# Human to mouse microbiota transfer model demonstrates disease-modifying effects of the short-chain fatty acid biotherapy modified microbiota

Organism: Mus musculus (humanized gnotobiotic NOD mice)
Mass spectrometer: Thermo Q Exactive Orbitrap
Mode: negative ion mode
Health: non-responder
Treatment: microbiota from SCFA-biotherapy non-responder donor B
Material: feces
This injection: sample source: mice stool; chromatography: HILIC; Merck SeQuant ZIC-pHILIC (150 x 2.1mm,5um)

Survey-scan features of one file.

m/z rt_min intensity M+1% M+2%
245.067 12.39 1.2e6 - -
255.070 12.39 9.8e5 - -
259.093 12.39 4.8e5 - -
533.067 12.39 4.1e5 - -
276.059 12.39 3.5e5 - -
156.065 12.39 2.6e5 - -
171.041 12.41 5.6e5 - -
385.023 12.41 3.5e5 - -
204.088 12.41 3.2e5 - -
290.122 12.41 2.7e5 - -
206.950 12.42 1.6e6 - -
255.039 12.42 6.5e5 - -
282.060 12.42 3.3e5 - -
417.161 12.42 3.3e5 - -
228.932 12.44 2.4e6 - -
401.168 12.44 1.2e6 - -
150.042 12.44 1.0e6 - -
338.109 12.44 4.0e5 - -
334.052 12.44 2.5e5 - -
187.109 12.46 2.6e6 10 -
320.099 12.46 8.3e5 - -
209.090 12.46 4.0e5 - -
181.060 12.46 2.5e5 - -
420.235 12.47 5.2e5 37 -
185.093 12.47 3.9e5 - -
264.060 12.47 2.5e5 - -
239.103 12.49 3.9e5 - -
283.068 12.49 3.8e5 - -
402.169 12.49 2.8e5 - -
185.012 12.50 1.8e6 - -
145.983 12.50 4.7e5 - -
140.966 12.50 4.2e5 - -
449.129 12.50 4.2e5 - -
315.119 12.50 3.3e5 - -
227.067 12.50 3.3e5 - -
180.078 12.52 2.2e6 - -
233.103 12.52 1.4e6 - -
228.099 12.52 1.3e6 - -
242.114 12.52 7.9e5 - -
278.088 12.52 5.8e5 - -
230.091 12.52 3.0e5 - -
210.088 12.52 2.6e5 - -
94.980 12.53 1.9e6 - -
136.088 12.53 1.2e6 - -
217.035 12.53 7.1e5 - -
294.903 12.53 6.7e5 - -
197.056 12.53 3.4e5 - -
96.988 12.53 2.5e5 - -
217.119 12.55 4.5e5 - -
244.021 12.55 4.3e5 - -
531.278 12.55 3.2e5 - -
200.068 12.56 2.3e6 - -
249.005 12.56 1.2e6 - -
365.135 12.56 5.6e5 - -
137.035 12.56 3.7e5 - -
364.115 12.56 3.3e5 - -
346.177 12.56 3.2e5 - -
200.984 12.56 2.8e5 - -
203.997 12.56 2.8e5 - -
368.157 12.56 2.6e5 - -
191.020 12.58 1.2e6 - -
202.060 12.58 5.9e5 - -
679.357 12.58 4.7e5 - -
174.968 12.58 3.6e5 - -
122.975 12.58 2.5e5 - -
227.005 12.59 6.1e5 - -
159.041 12.59 5.6e5 - -
314.070 12.59 4.8e5 - -
158.082 12.61 1.4e6 - -
287.125 12.61 6.1e5 - -
158.046 12.61 5.0e5 - -
144.958 12.61 4.9e5 - -
222.915 12.61 4.4e5 - -
272.922 12.61 3.7e5 - -
243.098 12.61 3.4e5 - -
174.041 12.61 2.8e5 - -
220.082 12.62 5.9e5 - -
312.193 12.62 3.6e5 - -
228.957 12.62 2.7e5 - -
325.101 12.62 2.7e5 - -
175.072 12.64 1.1e6 - -
266.078 12.64 9.4e5 - -
120.070 12.64 7.6e5 - -
292.105 12.64 7.2e5 - -
320.173 12.64 5.7e5 - -
132.030 12.64 5.6e5 - -
296.100 12.64 5.5e5 - -
268.082 12.64 4.4e5 - -
385.161 12.64 3.7e5 - -
339.094 12.64 2.6e5 - -
271.130 12.65 2.1e6 15 -
94.980 12.65 1.8e6 - -
300.120 12.65 5.9e5 - -
352.043 12.65 5.0e5 - -
182.013 12.65 4.4e5 - -
331.064 12.65 4.2e5 - -
292.166 12.65 3.3e5 - -
228.062 12.65 2.9e5 - -
308.135 12.65 2.7e5 - -
155.002 12.67 2.4e6 - -
282.084 12.67 2.2e6 - -
381.139 12.67 7.8e5 - -
160.098 12.67 3.3e5 - -
470.265 12.67 3.2e5 - -
304.066 12.67 3.1e5 - -
132.535 12.67 2.7e5 - -
163.061 12.68 2.4e6 9 -
140.978 12.68 1.7e6 - -
287.052 12.68 9.3e5 - -
243.049 12.68 7.9e5 - -
201.077 12.68 7.3e5 - -
288.072 12.68 6.5e5 - -
257.078 12.68 5.5e5 - -
343.103 12.68 3.3e5 - -
297.121 12.70 7.4e5 - -
175.061 12.71 1.6e6 12 -
373.124 12.71 4.8e5 - -
293.111 12.71 4.4e5 - -
321.065 12.71 3.5e5 - -
301.128 12.71 3.2e5 - -
255.098 12.71 2.9e5 - -
94.980 12.73 1.8e6 - -
203.067 12.73 1.6e6 - -
168.078 12.73 9.1e5 - -
281.088 12.73 5.0e5 - -
234.036 12.73 4.5e5 - -
377.156 12.73 2.9e5 - -
218.103 12.74 4.6e5 - -
335.147 12.74 4.0e5 - -
252.087 12.74 3.5e5 - -
345.214 12.74 3.1e5 - -
213.088 12.74 3.1e5 - -
191.056 12.76 2.5e6 9 -
178.072 12.76 1.7e6 - -
194.043 12.76 1.7e6 9 -
245.043 12.76 1.1e6 11 -
371.098 12.76 7.6e5 26 -
199.028 12.76 7.1e5 - -
154.062 12.76 7.1e5 - -
451.328 12.76 6.3e5 - -
403.087 12.76 4.5e5 - -
226.083 12.76 2.8e5 - -
267.025 12.76 2.6e5 - -
286.188 12.77 1.7e6 16 -
122.025 12.77 9.9e5 - -
288.122 12.77 7.4e5 - -
283.093 12.77 4.5e5 - -
413.130 12.77 4.0e5 - -
464.188 12.77 3.3e5 - -
225.049 12.77 3.1e5 - -
403.055 12.77 2.5e5 - -
196.073 12.79 1.1e6 - -
152.083 12.79 5.8e5 - -
299.087 12.79 4.8e5 - -
218.055 12.79 4.0e5 - -
231.135 12.79 3.1e5 - -
173.065 12.82 6.6e5 - -
368.098 12.82 4.7e5 - -
325.079 12.83 5.4e5 - -
713.473 12.83 4.3e5 - -
284.076 12.85 5.5e5 - -
224.067 12.85 4.4e5 - -
263.097 12.85 4.2e5 - -
232.082 12.86 1.0e6 - -
357.076 12.86 4.4e5 - -
319.115 12.86 4.3e5 - -
258.182 12.88 1.6e6 - -
281.066 12.88 9.1e5 - -
357.142 12.88 3.1e5 - -
94.980 12.89 2.0e6 - -
129.019 12.89 1.3e6 - -
231.087 12.89 1.0e6 - -
162.077 12.89 6.3e5 - -
148.077 12.89 5.9e5 - -
317.080 12.89 2.5e5 - -
190.072 12.91 1.8e6 9 14
154.014 12.91 5.9e5 - -
126.905 12.91 5.1e5 - -
246.061 12.91 4.3e5 - -
284.044 12.93 2.0e6 9 -
285.061 12.93 3.7e5 - -
238.093 12.93 2.7e5 - -
342.118 12.93 2.6e5 - -
304.103 12.94 1.3e6 - -
348.081 12.94 7.6e5 - -
231.098 12.94 5.9e5 - -
325.115 12.94 4.5e5 - -
221.045 12.94 2.7e5 - -
185.012 12.96 1.5e6 - -
183.027 12.96 5.2e5 - -
139.038 12.96 4.0e5 - -
241.035 12.96 2.6e5 - -
167.021 12.97 2.2e6 - -
113.035 12.97 9.1e5 - -
273.121 12.97 8.2e5 - -
189.003 12.97 3.2e5 - -
267.097 12.97 2.8e5 - -
259.186 12.97 2.5e5 - -
282.109 12.99 2.2e6 - -
99.045 12.99 6.8e5 - -
354.143 12.99 5.9e5 - -
384.165 12.99 4.9e5 - -
326.084 12.99 4.1e5 - -
361.174 12.99 3.6e5 - -
362.183 13.00 2.5e6 - -
242.041 13.00 2.0e6 - -
94.980 13.00 2.0e6 - -
280.104 13.00 1.6e6 - -
253.093 13.00 1.2e6 - -
343.031 13.00 8.8e5 - -
308.012 13.00 8.7e5 - -
145.062 13.00 8.5e5 - -
232.093 13.00 6.3e5 - -
339.192 13.00 5.3e5 - -
545.171 13.00 4.6e5 37 -
307.097 13.00 3.3e5 - -
201.088 13.00 2.7e5 - -
359.090 13.00 2.6e5 - -
348.005 13.00 2.5e5 - -
197.045 13.02 2.4e6 - -
267.072 13.02 1.0e6 - -
511.085 13.02 6.3e5 - -
214.072 13.02 6.1e5 - -
144.103 13.02 5.5e5 - -
151.061 13.02 5.3e5 - -
165.055 13.02 4.9e5 - -
539.103 13.02 3.9e5 - -
269.048 13.02 3.2e5 - -
286.080 13.02 3.2e5 - -
387.152 13.02 3.1e5 - -
167.997 13.02 2.7e5 - -
206.103 13.03 4.1e5 - -
187.023 13.03 3.6e5 - -
283.113 13.03 3.3e5 - -
429.150 13.05 6.2e5 - -
363.187 13.05 5.3e5 - -
328.133 13.05 4.7e5 - -
406.074 13.05 4.0e5 - -
383.122 13.05 4.0e5 - -
180.050 13.05 3.5e5 - -
419.141 13.05 2.9e5 - -
132.066 13.06 7.1e5 - -
258.109 13.06 5.4e5 - -
213.007 13.06 5.4e5 - -
289.069 13.06 4.0e5 - -
229.130 13.06 2.9e5 - -
190.094 13.08 8.8e5 - -
220.060 13.08 4.2e5 - -
165.029 13.08 2.9e5 - -
413.156 13.08 2.9e5 - -
163.040 13.09 3.0e5 - -
405.071 13.11 2.0e6 - -
201.040 13.11 1.1e6 - -
321.080 13.11 3.7e5 - -
202.072 13.12 1.8e6 - -
245.114 13.12 1.8e6 - -
242.067 13.12 6.2e5 - -
202.083 13.12 6.0e5 - -
296.087 13.12 4.7e5 - -
461.188 13.12 4.0e5 - -
330.130 13.12 3.7e5 - -
428.142 13.12 3.4e5 - -
182.997 13.14 2.7e6 - -
287.077 13.14 2.4e6 13 -
216.051 13.14 9.0e5 - -
313.099 13.14 3.8e5 - -
253.082 13.14 2.9e5 - -
425.124 13.14 2.7e5 - -
198.051 13.15 3.6e5 - -
334.077 13.17 4.8e5 - -
279.072 13.17 3.6e5 - -
416.179 13.17 3.0e5 - -
337.038 13.17 2.6e5 - -
272.173 13.18 2.9e5 - -
338.110 13.18 2.7e5 - -
328.116 13.18 2.7e5 - -
492.182 13.18 2.5e5 - -
300.072 13.18 2.5e5 - -
312.095 13.20 2.4e6 - -
164.039 13.20 1.2e6 - -
156.943 13.20 9.7e5 - -
207.051 13.20 8.3e5 - -
386.130 13.20 3.1e5 - -
229.083 13.20 3.0e5 - -
230.090 13.20 2.9e5 - -
283.079 13.20 2.5e5 - -
94.980 13.21 1.9e6 - -
677.213 13.21 4.9e5 36 -
289.092 13.21 3.2e5 - -
277.092 13.21 2.6e5 - -
244.046 13.23 1.4e6 - -
256.059 13.23 4.8e5 - -
234.062 13.23 3.7e5 - -
161.057 13.23 3.0e5 - -
433.039 13.23 2.8e5 - -
526.176 13.23 2.6e5 - -
285.109 13.24 4.0e5 - -
468.172 13.24 2.8e5 - -
246.044 13.24 2.8e5 - -
268.013 13.24 2.6e5 - -
411.058 13.26 1.6e6 - -
314.071 13.26 4.1e5 - -
195.076 13.26 3.1e5 - -
189.077 13.27 1.1e6 - -
256.094 13.27 7.5e5 - -
196.060 13.29 4.6e5 - -
372.224 13.30 6.1e5 - -
115.004 13.30 5.6e5 - -
488.308 13.30 4.8e5 - -
165.029 13.30 4.1e5 - -
446.189 13.30 3.3e5 - -
403.103 13.30 2.8e5 - -
229.035 13.32 5.9e5 - -
327.117 13.32 4.0e5 - -
221.012 13.32 3.1e5 - -
173.093 13.33 1.9e6 - -
174.077 13.33 1.5e6 - -
201.124 13.33 7.9e5 - -
426.126 13.33 6.0e5 - -
462.237 13.33 3.7e5 - -
244.166 13.35 4.8e5 - -
335.123 13.35 4.6e5 - -
330.081 13.35 4.5e5 - -
313.056 13.35 3.0e5 - -
244.094 13.35 3.0e5 - -
247.082 13.37 1.5e6 - -
314.144 13.37 6.8e5 - -
403.146 13.37 5.9e5 - -
163.061 13.37 4.7e5 - -
809.255 13.37 4.0e5 47 -
251.056 13.38 1.2e6 16 -
264.054 13.38 2.6e5 - -
294.084 13.40 7.9e5 - -
331.081 13.40 3.2e5 - -
234.044 13.40 2.9e5 - -
257.114 13.41 1.9e6 - -
295.103 13.41 1.4e6 - -
224.056 13.43 1.9e6 - -
318.130 13.43 7.4e5 - -
368.044 13.43 7.0e5 - -
420.234 13.43 3.6e5 - -
207.030 13.44 1.7e6 9 -
364.049 13.44 1.5e6 17 63
224.020 13.44 7.1e5 - -
245.078 13.44 5.8e5 - -
236.057 13.44 2.8e5 - -
238.072 13.46 2.4e6 - -
94.030 13.46 3.1e5 - -
441.258 13.47 1.1e6 - -
235.046 13.47 5.8e5 - -
273.146 13.47 3.3e5 - -
367.048 13.47 2.6e5 - -
418.146 13.49 8.7e5 - -
163.025 13.49 8.6e5 - -
405.048 13.49 3.2e5 - -
448.241 13.49 2.8e5 - -
431.175 13.49 2.8e5 - -
542.199 13.49 2.8e5 - -
239.077 13.50 7.1e5 - -
194.082 13.50 4.8e5 - -
351.039 13.50 3.1e5 - -
220.082 13.52 5.9e5 - -
355.150 13.52 2.6e5 - -
395.229 13.52 2.6e5 - -
434.225 13.53 1.7e6 25 -
271.130 13.53 1.4e6 - -
408.141 13.53 4.8e5 - -
159.066 13.53 3.1e5 - -
941.297 13.53 3.0e5 62 -
511.188 13.53 2.5e5 - -
241.130 13.55 1.7e6 - -
306.106 13.55 1.2e6 14 -
393.152 13.55 7.8e5 - -
226.072 13.55 6.1e5 - -
321.168 13.55 5.1e5 - -
179.567 13.55 4.6e5 - -
341.154 13.55 4.2e5 - -
286.105 13.56 1.5e6 - -
191.067 13.56 5.9e5 - -
195.008 13.58 6.5e5 - -
187.061 13.59 9.0e5 - -
297.107 13.59 4.4e5 - -
401.072 13.59 3.4e5 - -
303.138 13.59 2.8e5 - -
94.980 13.61 2.1e6 - -
274.056 13.61 4.5e5 - -
318.065 13.61 3.3e5 - -
283.104 13.61 2.8e5 - -
340.151 13.62 2.3e6 - -
294.009 13.62 4.0e5 - -
102.056 13.64 1.2e6 - -
345.142 13.64 4.6e5 - -
314.118 13.64 3.4e5 - -
237.124 13.64 2.8e5 - -
266.069 13.64 2.6e5 - -
375.139 13.64 2.6e5 - -
94.980 13.65 2.3e6 - -
302.136 13.65 1.6e6 - -
228.037 13.65 1.3e6 - -
363.166 13.65 1.1e6 18 -
